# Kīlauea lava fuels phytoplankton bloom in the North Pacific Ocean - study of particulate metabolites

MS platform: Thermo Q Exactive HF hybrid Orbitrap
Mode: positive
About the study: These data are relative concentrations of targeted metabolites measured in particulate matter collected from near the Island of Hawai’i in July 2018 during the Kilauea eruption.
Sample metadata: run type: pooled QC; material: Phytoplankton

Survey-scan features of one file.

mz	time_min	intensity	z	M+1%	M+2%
142.9964	1.49	7.4e4	-	-	-
159.9649	1.49	6.5e4	-	-	-
142.0863	1.49	6.1e4	-	-	-
316.0527	1.49	6.0e4	-	-	-
174.9766	1.49	4.9e4	-	-	-
223.0636	1.49	4.7e4	-	-	-
184.9609	1.49	4.4e4	-	-	-
356.0856	1.49	4.1e4	-	-	-
127.9669	1.49	3.8e4	-	-	-
227.2005	1.49	3.5e4	-	-	-
111.0206	1.50	6.3e5	-	-	-
176.5537	1.50	3.7e5	-	-	-
139.9879	1.50	3.3e5	-	-	-
94.5460	1.50	2.7e5	-	-	-
229.1548	1.50	1.5e5	-	-	-
155.0703	1.50	8.0e4	-	-	-
111.5211	1.50	7.5e4	-	-	-
241.1180	1.50	7.2e4	-	-	-
293.8548	1.50	4.4e4	-	-	-
159.9617	1.50	4.2e4	-	-	-
245.0953	1.50	4.2e4	-	-	-
319.0536	1.50	3.8e4	-	-	-
115.0949	1.50	3.4e4	-	-	-
170.0811	1.50	1.1e5	-	-	-
204.9670	1.50	9.6e4	-	-	-
99.0142	1.50	9.4e4	-	-	-
167.1430	1.50	4.2e4	-	-	-
110.5222	1.52	1.9e5	-	-	-
253.1181	1.52	1.6e5	-	-	-
214.2562	1.52	1.3e5	-	-	-
100.5104	1.52	1.3e5	-	-	-
127.0391	1.52	5.2e4	-	-	-
364.1174	1.52	4.2e4	-	-	-
138.0883	1.52	8.6e4	-	-	-
181.1272	1.52	8.3e4	-	-	-
248.1316	1.52	8.2e4	-	-	-
111.5220	1.52	6.2e4	-	-	-
172.9965	1.52	4.9e4	-	-	-
154.9669	1.52	4.2e4	-	-	-
123.0554	1.52	4.1e4	-	-	-
